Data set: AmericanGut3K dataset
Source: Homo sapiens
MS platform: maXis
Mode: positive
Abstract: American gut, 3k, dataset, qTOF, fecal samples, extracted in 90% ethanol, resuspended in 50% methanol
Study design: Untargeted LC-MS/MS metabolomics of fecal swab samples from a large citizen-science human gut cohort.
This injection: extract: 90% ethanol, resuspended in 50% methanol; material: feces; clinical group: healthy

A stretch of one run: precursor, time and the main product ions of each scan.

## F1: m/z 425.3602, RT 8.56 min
# ProductMz	Relative
425.362	1.000
423.321	0.055
423.280	0.040
423.220	0.052
409.355	0.064
396.328	0.038
283.174	0.037
221.098	0.038
177.104	0.044
173.098	0.043
144.983	0.037
119.085	0.040
87.041	0.038
83.087	0.038

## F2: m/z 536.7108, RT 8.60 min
# ProductMz	Relative
442.251	0.112
355.074	0.174
311.305	0.105
286.215	0.132
282.277	1.000
281.294	0.174
233.168	0.155
223.066	0.118
186.118	0.197
175.131	0.171
157.106	0.148
119.087	0.122
117.092	0.197
89.062	0.105

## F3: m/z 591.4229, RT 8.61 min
# ProductMz	Relative
591.423	1.000
589.915	0.205
589.420	0.286
589.378	0.355
588.893	0.175
588.386	0.256
327.341	0.226
311.320	0.193
310.310	0.560
309.329	0.105
277.215	0.102
173.156	0.262
157.126	0.145
117.092	0.524

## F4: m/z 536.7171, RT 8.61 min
# ProductMz	Relative
534.332	0.086
331.174	0.108
309.293	0.102
299.308	0.265
283.280	0.278
282.279	1.000
281.299	0.259
280.269	0.080
224.058	0.133
221.150	0.114
146.109	0.096
117.090	0.235
113.133	0.096
104.048	0.105

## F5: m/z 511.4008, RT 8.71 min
# ProductMz	Relative
511.396	0.890
509.551	0.593
508.547	1.000
457.774	0.031
340.944	0.031
325.230	0.033
302.891	0.035
287.120	0.048
283.190	0.036
281.299	0.032
257.261	0.073
256.260	0.056
210.903	0.035
111.079	0.030

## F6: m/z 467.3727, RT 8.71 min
# ProductMz	Relative
467.374	1.000
465.198	0.053
464.556	0.035
406.212	0.072
309.044	0.039
291.213	0.042
284.816	0.049
240.158	0.056
205.105	0.039
177.847	0.058
135.105	0.042
134.090	0.085
133.082	0.056
89.057	0.042

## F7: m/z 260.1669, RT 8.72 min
# ProductMz	Relative
251.275	0.437
235.869	0.262
228.138	0.338
192.127	0.300
176.074	0.825
175.059	1.000
136.073	0.325

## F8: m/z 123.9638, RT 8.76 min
# ProductMz	Relative
123.963	1.000
121.965	0.064
110.940	0.023
105.954	0.026
100.942	0.035
83.053	0.028

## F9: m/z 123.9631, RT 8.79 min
# ProductMz	Relative
123.963	1.000
92.932	0.037
83.057	0.034

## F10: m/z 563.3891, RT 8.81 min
# ProductMz	Relative
561.385	0.159
561.318	1.000
560.487	0.162
560.378	0.195
326.278	0.102
311.158	0.117
310.309	0.605
309.320	0.126
299.303	0.153
282.281	0.440
273.189	0.254
175.129	0.201
117.090	0.198
108.085	0.153

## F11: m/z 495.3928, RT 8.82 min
# ProductMz	Relative
493.548	0.055
457.341	0.064
437.374	0.046
436.377	0.046
435.359	0.120
268.172	0.068
267.168	0.212
267.111	0.046
254.043	0.038
229.047	0.060
221.144	0.043
116.995	0.080
98.984	1.000
80.971	0.038

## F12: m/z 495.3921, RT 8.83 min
# ProductMz	Relative
493.552	0.082
493.222	0.066
457.343	0.137
451.395	0.053
443.786	0.063
436.366	0.089
435.361	0.244
268.175	0.097
267.172	0.219
133.082	0.062
116.997	0.100
98.984	1.000
89.061	0.048
85.098	0.047

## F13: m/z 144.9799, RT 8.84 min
# ProductMz	Relative
144.981	0.393
131.961	0.344
123.963	0.024
122.968	0.028
121.965	1.000

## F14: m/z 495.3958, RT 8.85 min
# ProductMz	Relative
493.547	0.140
493.242	0.045
489.824	0.036
478.444	0.041
465.289	0.030
457.341	0.160
436.367	0.158
435.360	0.222
283.181	0.030
267.172	0.316
126.942	0.042
116.994	0.029
98.984	1.000
89.061	0.031

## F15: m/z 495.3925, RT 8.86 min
# ProductMz	Relative
493.533	0.042
478.290	0.028
458.331	0.039
457.343	0.115
436.366	0.023
435.354	0.144
270.316	0.032
268.168	0.038
268.015	0.023
267.173	0.132
226.898	0.028
163.056	0.024
99.117	0.024
98.983	1.000

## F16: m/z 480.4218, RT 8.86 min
# ProductMz	Relative
465.375	0.061
436.350	0.104
435.388	0.073
435.352	0.192
365.159	0.086
363.252	0.053
311.133	0.159
268.179	0.082
268.138	0.080
267.176	0.057
116.992	0.057
100.989	0.108
98.984	1.000
95.087	0.055

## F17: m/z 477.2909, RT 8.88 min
# ProductMz	Relative
435.362	0.156
365.168	0.023
268.175	0.036
267.171	0.152
116.993	0.052
98.983	1.000

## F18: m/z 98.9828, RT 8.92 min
# ProductMz	Relative
98.983	1.000
87.002	0.033
80.971	0.116

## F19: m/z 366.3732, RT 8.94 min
# ProductMz	Relative
366.368	1.000
351.352	0.094
226.210	0.090
209.139	0.128
179.088	0.090
165.051	0.097
163.147	0.101
153.124	0.094
149.133	0.156
125.130	0.087
117.094	0.135
115.072	0.104
97.093	0.122
80.056	0.104

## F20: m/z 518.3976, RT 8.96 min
# ProductMz	Relative
516.355	0.262
515.482	0.054
515.353	0.275
504.246	0.046
479.325	0.140
435.355	0.106
429.304	0.046
343.235	0.046
267.178	0.072
197.205	0.056
185.082	0.092
147.975	0.052
98.984	0.489
84.044	1.000

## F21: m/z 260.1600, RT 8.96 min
# ProductMz	Relative
226.117	0.233
201.170	0.576
191.917	0.425
188.070	0.685
187.882	0.329
175.063	1.000
147.066	0.219

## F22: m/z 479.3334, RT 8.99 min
# ProductMz	Relative
463.082	0.033
441.373	0.024
436.359	0.027
435.362	0.103
285.175	0.023
267.173	0.171
266.826	0.025
170.048	0.022
143.014	0.027
100.984	0.022
99.021	0.024
98.983	1.000
87.045	0.043

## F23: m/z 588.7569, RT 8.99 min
# ProductMz	Relative
586.474	0.606
585.449	0.455
558.015	0.591
466.320	0.606
429.283	0.667
345.204	0.485
267.183	0.621
228.931	0.485
228.815	0.515
186.121	0.409
175.129	1.000
149.078	0.485
87.044	0.515
81.030	0.424

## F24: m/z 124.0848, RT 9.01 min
# ProductMz	Relative
124.086	1.000
120.941	0.015
116.970	0.030
105.953	0.012
96.999	0.022
83.059	0.021
82.938	0.014

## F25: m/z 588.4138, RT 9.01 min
# ProductMz	Relative
585.398	0.742
447.999	0.485
391.226	0.530
293.697	0.621
244.172	0.757
233.174	0.636
215.140	0.954
208.129	0.500
193.080	0.485
186.124	1.000
175.133	0.621
174.074	0.530
157.101	0.500
117.091	0.849

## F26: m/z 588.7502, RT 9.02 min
# ProductMz	Relative
586.045	0.727
585.465	0.373
582.740	0.345
558.012	0.427
291.214	0.454
284.750	0.427
274.165	0.354
215.151	0.345
186.121	0.491
175.135	0.363
157.126	0.473
117.089	1.000
115.073	0.418
81.029	0.354

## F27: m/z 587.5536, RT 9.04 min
# ProductMz	Relative
587.548	1.000
586.042	0.156
585.435	0.190
532.243	0.108
516.858	0.097
505.330	0.151
349.971	0.114
273.183	0.241
244.165	0.193
186.127	0.102
175.127	0.111
117.091	0.247
87.045	0.102
81.033	0.207

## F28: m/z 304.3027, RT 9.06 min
# ProductMz	Relative
304.302	1.000
302.298	0.048
203.137	0.031
96.045	0.033
86.104	0.035

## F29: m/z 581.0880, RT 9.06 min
# ProductMz	Relative
579.540	0.479
579.250	1.000
331.226	0.167
324.309	0.190
310.308	0.146
282.281	0.283
273.190	0.176
233.175	0.182
186.128	0.146
180.901	0.143
175.132	0.342
157.104	0.143
117.088	0.295
81.029	0.235

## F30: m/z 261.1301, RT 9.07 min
# ProductMz	Relative
261.129	1.000
231.025	0.055
188.064	0.086
176.068	0.053
175.063	0.086
162.064	0.050
149.072	0.068

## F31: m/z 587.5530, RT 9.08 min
# ProductMz	Relative
587.548	1.000
586.043	0.043
585.435	0.056
568.318	0.028
373.785	0.026
351.231	0.039
247.830	0.030
244.175	0.045
215.148	0.065
215.047	0.027
175.134	0.033
117.093	0.077
99.080	0.053
81.029	0.048

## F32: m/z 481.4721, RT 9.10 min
# ProductMz	Relative
479.321	1.000
435.371	0.109
299.311	0.269
283.041	0.146
282.278	0.786
281.301	0.163
261.180	0.160
243.246	0.224
227.222	0.214
226.217	0.275
186.105	0.116
98.983	0.588
89.059	0.160
87.043	0.245

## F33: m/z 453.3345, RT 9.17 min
# ProductMz	Relative
453.331	1.000
451.474	0.096
451.223	0.184
448.688	0.089
367.174	0.092
269.825	0.109
267.170	0.242
263.807	0.089
188.037	0.089
187.036	0.580
157.099	0.089
101.063	0.143
98.983	0.662
87.059	0.089

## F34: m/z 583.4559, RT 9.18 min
# ProductMz	Relative
583.458	1.000
581.412	0.085
581.265	0.053
580.238	0.030
469.318	0.028
415.355	0.023
282.273	0.039
240.891	0.023
217.171	0.025
215.140	0.024
175.131	0.049
117.089	0.082
87.042	0.023
81.030	0.044

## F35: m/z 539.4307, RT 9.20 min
# ProductMz	Relative
539.431	1.000
537.534	0.637
537.453	0.072
537.243	0.080
524.495	0.097
479.351	0.135
285.299	0.065
283.280	0.196
282.277	0.652
270.277	0.065
162.942	0.065
113.133	0.078
102.071	0.074
87.042	0.162

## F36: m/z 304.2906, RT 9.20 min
# ProductMz	Relative
150.050	0.373
80.949	0.610
80.049	1.000

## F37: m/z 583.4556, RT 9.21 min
# ProductMz	Relative
583.451	1.000
581.912	0.176
581.417	0.265
580.391	0.183
580.245	0.096
395.194	0.077
329.967	0.073
282.284	0.101
228.900	0.073
228.822	0.077
215.143	0.110
207.136	0.077
175.133	0.103
117.089	0.185

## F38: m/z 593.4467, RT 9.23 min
# ProductMz	Relative
591.384	0.170
426.107	0.173
349.251	0.196
310.309	1.000
233.173	0.235
215.143	0.186
186.123	0.493
176.138	0.196
175.130	0.474
146.112	0.219
118.097	0.212
117.092	0.944
115.077	0.190
108.084	0.196

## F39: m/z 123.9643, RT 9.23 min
# ProductMz	Relative
123.963	1.000
115.958	0.022
111.857	0.031
83.060	0.024

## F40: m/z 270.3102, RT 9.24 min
# ProductMz	Relative
252.197	0.425
121.093	1.000
85.103	0.725

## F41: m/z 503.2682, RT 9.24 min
# ProductMz	Relative
501.376	0.538
501.313	1.000
485.358	0.297
457.275	0.231
419.003	0.231
399.233	0.341
270.887	0.253
241.096	0.286
227.089	0.253
224.106	0.319
207.133	0.253
175.034	0.286
161.125	0.253
139.146	0.209

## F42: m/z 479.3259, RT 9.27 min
# ProductMz	Relative
479.323	0.692
477.259	0.032
436.367	0.101
435.358	0.251
435.301	0.030
419.236	0.032
311.132	0.048
267.177	0.158
182.873	0.029
116.993	0.091
100.988	0.036
98.983	1.000
98.962	0.027
97.101	0.046

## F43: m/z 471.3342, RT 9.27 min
# ProductMz	Relative
469.376	0.637
469.184	0.576
468.432	0.576
468.250	0.606
451.152	0.667
450.367	1.000
435.353	0.667
407.145	0.606
391.340	0.758
251.047	0.515
205.187	0.939
165.088	0.848
125.095	0.606
89.060	0.697

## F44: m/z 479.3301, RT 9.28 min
# ProductMz	Relative
479.327	0.596
477.304	0.067
436.371	0.036
435.367	0.085
339.305	0.028
311.135	0.037
268.182	0.026
267.172	0.156
241.159	0.032
151.097	0.028
124.937	0.041
117.000	0.040
109.963	0.027
98.983	1.000

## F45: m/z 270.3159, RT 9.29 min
# ProductMz	Relative
270.313	1.000
230.117	0.051
224.152	0.043
156.009	0.040
99.114	0.049

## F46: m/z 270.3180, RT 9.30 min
# ProductMz	Relative
270.316	1.000
268.297	0.053
227.258	0.038
226.255	0.101
226.216	0.036
218.989	0.063
210.135	0.061
193.188	0.046
190.007	0.073
167.104	0.077
139.109	0.059

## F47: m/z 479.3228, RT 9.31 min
# ProductMz	Relative
479.324	0.630
477.253	0.036
476.459	0.029
435.357	0.099
268.179	0.039
267.170	0.208
251.242	0.034
216.095	0.027
193.085	0.030
167.071	0.042
116.993	0.027
98.983	1.000
87.045	0.040
85.103	0.040

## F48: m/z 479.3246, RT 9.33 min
# ProductMz	Relative
479.326	0.978
477.291	0.057
437.368	0.044
436.364	0.139
435.357	0.243
421.032	0.053
311.135	0.107
268.177	0.053
267.172	0.131
239.740	0.043
221.142	0.045
116.994	0.081
98.983	1.000
87.044	0.044

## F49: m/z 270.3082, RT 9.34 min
# ProductMz	Relative
268.272	0.937
254.170	0.687
230.242	0.656
230.140	0.594
214.117	0.531
107.085	0.719
98.915	0.719
94.068	1.000

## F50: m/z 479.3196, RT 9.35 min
# ProductMz	Relative
479.324	1.000
464.426	0.051
463.431	0.045
435.363	0.102
433.347	0.044
381.333	0.043
311.130	0.088
286.230	0.041
267.165	0.107
172.805	0.076
124.937	0.099
116.996	0.039
100.986	0.076
98.983	0.986

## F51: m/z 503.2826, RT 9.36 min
# ProductMz	Relative
503.283	1.000
501.375	0.176
501.341	0.301
500.361	0.098
457.288	0.205
410.127	0.071
399.241	0.068
277.906	0.077
253.002	0.080
227.088	0.083
207.136	0.089
198.151	0.092
180.873	0.074
149.131	0.062

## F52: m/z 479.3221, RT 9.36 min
# ProductMz	Relative
479.323	1.000
477.388	0.037
476.464	0.053
435.355	0.112
332.970	0.038
311.134	0.111
292.986	0.034
283.174	0.036
272.284	0.033
267.172	0.119
147.065	0.033
140.067	0.033
116.990	0.033
98.983	0.661

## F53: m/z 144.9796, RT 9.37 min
# ProductMz	Relative
144.981	0.423
131.961	0.335
123.964	0.022
121.965	1.000

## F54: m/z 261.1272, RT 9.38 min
# ProductMz	Relative
261.128	1.000
244.113	0.065
189.099	0.051
161.135	0.057
151.084	0.088
130.063	0.068
107.083	0.059

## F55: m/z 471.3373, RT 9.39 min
# ProductMz	Relative
471.333	1.000
469.391	0.043
469.325	0.045
469.212	0.033
468.328	0.051
467.847	0.041
427.281	0.037
423.343	0.047
351.219	0.041
320.271	0.037
280.852	0.051
245.149	0.041
197.002	0.061
133.020	0.084

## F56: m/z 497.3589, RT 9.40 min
# ProductMz	Relative
497.355	0.551
495.569	0.360
495.402	0.073
495.302	0.084
495.226	0.089
494.565	1.000
471.803	0.097
458.350	0.258
457.345	0.235
267.172	0.128
203.127	0.104
98.983	0.731
87.042	0.117
80.975	0.068

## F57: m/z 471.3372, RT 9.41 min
# ProductMz	Relative
469.191	0.770
468.854	0.718
468.540	0.821
468.426	0.795
422.854	0.564
383.293	0.539
364.163	0.590
295.153	0.590
273.839	0.718
175.135	0.923
161.113	0.564
133.025	1.000
119.088	0.564
119.003	0.692

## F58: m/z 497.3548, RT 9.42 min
# ProductMz	Relative
497.356	0.244
495.574	0.938
495.501	0.119
495.255	0.127
494.567	1.000
494.360	0.108
457.340	0.419
435.359	0.127
289.153	0.099
267.172	0.261
261.185	0.108
241.176	0.096
98.983	0.788
87.041	0.170

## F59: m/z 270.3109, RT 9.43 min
# ProductMz	Relative
251.197	0.647
251.147	1.000
250.023	0.529
242.239	1.000
227.257	0.765
195.142	0.823
171.113	0.853
125.094	0.647

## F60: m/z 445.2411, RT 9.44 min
# ProductMz	Relative
445.241	1.000
443.334	0.235
443.232	0.061
400.247	0.063
399.241	0.182
383.160	0.049
360.981	0.051
353.221	0.038
299.148	0.083
276.097	0.087
249.138	0.044
164.153	0.038
147.119	0.038
137.097	0.051

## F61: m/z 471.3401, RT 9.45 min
# ProductMz	Relative
471.336	1.000
469.315	0.031
468.551	0.029
468.516	0.026
468.426	0.021
395.957	0.021
327.202	0.023
321.203	0.023
312.126	0.022
290.128	0.029
206.132	0.030
173.104	0.021
104.989	0.021
89.058	0.022

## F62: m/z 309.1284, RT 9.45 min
# ProductMz	Relative
309.129	1.000
307.187	0.071
291.128	0.068
249.150	0.055
226.210	0.094
167.176	0.061
97.103	0.077
80.947	0.055

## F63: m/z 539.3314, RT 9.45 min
# ProductMz	Relative
537.528	0.247
537.283	0.168
479.316	0.358
471.342	0.389
299.305	0.127
282.281	1.000
281.289	0.149
271.279	0.149
256.264	0.209
235.160	0.098
104.991	0.168
103.091	0.123
88.047	0.098
87.043	0.348

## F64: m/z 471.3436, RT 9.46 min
# ProductMz	Relative
471.337	1.000
469.426	0.049
469.377	0.031
469.328	0.045
468.538	0.046
468.411	0.068
451.167	0.033
423.365	0.037
411.333	0.041
401.006	0.028
304.976	0.039
155.082	0.026
121.102	0.048
104.991	0.156

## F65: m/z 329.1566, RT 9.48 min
# ProductMz	Relative
329.157	1.000
306.209	0.150
304.828	0.056
287.073	0.056
286.144	0.104
283.153	0.115
193.054	0.053
193.012	0.051
183.140	0.079
170.080	0.053
141.093	0.079
121.949	0.076
90.975	0.056
89.059	0.061

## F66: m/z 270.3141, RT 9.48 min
# ProductMz	Relative
270.317	1.000
268.268	0.152
233.026	0.055
228.097	0.061
209.225	0.052
197.224	0.090
142.943	0.100
85.100	0.181
83.085	0.065

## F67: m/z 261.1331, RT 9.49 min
# ProductMz	Relative
261.130	1.000
259.106	0.051
201.047	0.067
188.071	0.132
175.061	0.123
161.053	0.051
147.069	0.065
90.975	0.049

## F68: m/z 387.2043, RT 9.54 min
# ProductMz	Relative
387.199	1.000
385.295	0.239
385.258	0.221
371.234	0.095
343.177	0.052
342.195	0.052
306.874	0.052
283.148	0.043
251.124	0.049
214.165	0.043
184.984	0.049
171.097	0.047
133.083	0.109
109.064	0.049

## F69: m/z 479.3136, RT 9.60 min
# ProductMz	Relative
477.314	0.086
477.230	0.156
476.792	0.092
436.358	0.120
435.350	0.139
337.237	0.084
312.135	0.106
311.135	0.100
267.173	0.295
256.264	0.114
227.178	0.111
137.092	0.095
124.938	0.148
98.982	1.000

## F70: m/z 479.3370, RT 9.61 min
# ProductMz	Relative
477.387	0.095
477.322	0.113
476.988	0.098
459.301	0.092
435.366	0.150
311.137	0.193
267.175	0.267
219.142	0.092
165.830	0.110
124.935	0.187
116.992	0.178
98.984	1.000
98.920	0.129
90.978	0.098

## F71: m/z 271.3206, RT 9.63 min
# ProductMz	Relative
271.319	1.000
267.908	0.197
234.167	0.241
231.151	0.152
213.219	0.259
191.138	0.205
189.126	0.161
149.134	0.188
99.116	0.518
91.978	0.188

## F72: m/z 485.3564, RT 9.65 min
# ProductMz	Relative
485.360	1.000
483.367	0.182
483.240	0.122
465.382	0.122
426.373	0.080
416.988	0.071
338.412	0.091
283.270	0.091
265.907	0.077
183.177	0.083
177.111	0.125
144.860	0.236
120.980	0.071
82.943	0.083

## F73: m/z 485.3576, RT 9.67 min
# ProductMz	Relative
485.357	1.000
483.325	0.058
483.224	0.081
482.401	0.081
437.201	0.049
349.989	0.045
317.280	0.052
316.839	0.067
308.296	0.043
278.217	0.047
275.074	0.066
167.055	0.047
133.044	0.047
119.008	0.298

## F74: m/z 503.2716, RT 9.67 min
# ProductMz	Relative
501.431	0.275
501.380	0.592
501.338	0.663
481.287	0.286
458.275	0.541
457.280	1.000
444.801	0.418
437.199	0.582
416.220	0.245
354.235	0.235
339.931	0.367
251.038	0.275
222.003	0.296
161.128	0.306

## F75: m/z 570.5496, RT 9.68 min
# ProductMz	Relative
570.550	0.814
568.400	0.145
553.538	0.237
552.535	1.000
509.294	0.083
501.329	0.083
485.356	0.121
299.304	0.081
285.301	0.199
284.293	0.226
283.268	0.091
274.934	0.110
266.286	0.140
87.038	0.137

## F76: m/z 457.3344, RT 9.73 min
# ProductMz	Relative
454.392	0.425
413.942	0.553
411.272	1.000
395.161	0.511
393.320	0.489
387.801	0.532
358.192	0.404
335.203	0.489
321.137	0.723
287.090	0.638
270.238	0.404
261.104	0.404
101.062	0.660
96.056	0.425

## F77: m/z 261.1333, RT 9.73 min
# ProductMz	Relative
261.130	1.000
204.975	0.039
199.073	0.034
177.151	0.063
177.065	0.056
176.067	0.034
175.062	0.107
164.106	0.044
162.098	0.032
143.009	0.043
124.084	0.046

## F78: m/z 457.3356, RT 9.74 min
# ProductMz	Relative
457.342	1.000
398.284	0.064
397.339	0.057
386.977	0.047
350.167	0.076
321.837	0.050
257.190	0.052
226.951	0.095
195.100	0.054
164.918	0.083
138.985	0.073
103.061	0.076
98.981	0.059
90.976	0.050

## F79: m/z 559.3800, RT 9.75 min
# ProductMz	Relative
559.375	1.000
556.386	0.127
520.272	0.180
519.270	0.165
519.241	0.187
515.321	0.341
473.292	0.139
416.121	0.116
395.233	0.154
393.199	0.112
220.119	0.127
175.136	0.109
142.167	0.112
87.043	0.277

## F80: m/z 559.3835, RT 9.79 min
# ProductMz	Relative
559.375	1.000
521.277	0.092
520.260	0.108
519.265	0.126
515.327	0.130
512.977	0.076
489.026	0.067
480.333	0.092
467.284	0.067
371.229	0.114
330.858	0.083
227.048	0.074
182.889	0.067
87.043	0.085

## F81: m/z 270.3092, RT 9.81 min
# ProductMz	Relative
270.313	1.000
241.193	0.052
230.135	0.039
218.112	0.050
161.129	0.042

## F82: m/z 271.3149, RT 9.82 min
# ProductMz	Relative
269.128	0.333
255.256	0.373
203.036	0.451
156.018	0.471
85.098	1.000

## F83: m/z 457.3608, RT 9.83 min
# ProductMz	Relative
455.300	0.520
411.265	0.540
396.021	0.520
335.236	0.620
325.209	0.500
314.041	0.600
292.065	0.520
289.155	0.520
261.110	0.640
191.038	0.740
187.016	0.560
141.067	0.560
118.973	0.520
90.975	1.000

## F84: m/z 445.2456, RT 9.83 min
# ProductMz	Relative
445.240	1.000
443.304	0.303
439.883	0.042
399.224	0.113
383.005	0.050
371.243	0.038
341.199	0.060
315.687	0.053
277.057	0.042
214.107	0.042
208.890	0.038
188.919	0.040
172.117	0.069
96.922	0.038

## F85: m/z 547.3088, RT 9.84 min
# ProductMz	Relative
547.301	0.110
545.363	0.109
505.873	0.085
480.682	0.087
480.325	0.214
479.323	1.000
376.997	0.083
309.332	0.055
304.958	0.072
294.982	0.063
283.310	0.052
229.140	0.057
218.916	0.055
113.073	0.052

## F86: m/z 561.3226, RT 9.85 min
# ProductMz	Relative
561.325	1.000
559.521	0.533
559.382	0.818
536.871	0.049
521.269	0.106
520.279	0.047
519.250	0.136
516.318	0.064
515.311	0.089
479.320	0.177
473.152	0.047
310.310	0.164
282.281	0.193
158.963	0.054

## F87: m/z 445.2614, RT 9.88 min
# ProductMz	Relative
443.331	1.000
443.280	0.409
443.011	0.169
399.240	0.694
386.255	0.143
341.195	0.344
318.982	0.182
256.903	0.143
187.031	0.156
183.064	0.201
169.054	0.182
168.074	0.169
141.050	0.195
107.963	0.227

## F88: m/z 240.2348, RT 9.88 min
# ProductMz	Relative
240.231	1.000
240.197	0.098
239.120	0.110

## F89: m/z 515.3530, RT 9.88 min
# ProductMz	Relative
515.354	1.000
513.496	0.044
513.370	0.049
513.199	0.043
512.512	0.074
467.379	0.044
436.221	0.041
403.818	0.043
344.668	0.068
266.291	0.044
261.168	0.049
259.918	0.066
120.090	0.046
81.066	0.044

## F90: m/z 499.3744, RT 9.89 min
# ProductMz	Relative
499.371	1.000
497.340	0.073
497.274	0.052
496.842	0.054
496.336	0.065
458.344	0.181
457.342	0.135
323.229	0.072
291.211	0.055
147.042	0.059
134.020	0.052
133.023	0.345
132.088	0.057
87.042	0.093

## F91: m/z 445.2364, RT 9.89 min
# ProductMz	Relative
445.241	1.000
443.330	0.246
443.294	0.185
443.257	0.048
442.335	0.037
401.967	0.037
400.231	0.061
399.248	0.131
352.680	0.042
341.203	0.059
327.251	0.038
261.106	0.045
183.108	0.051
84.041	0.042
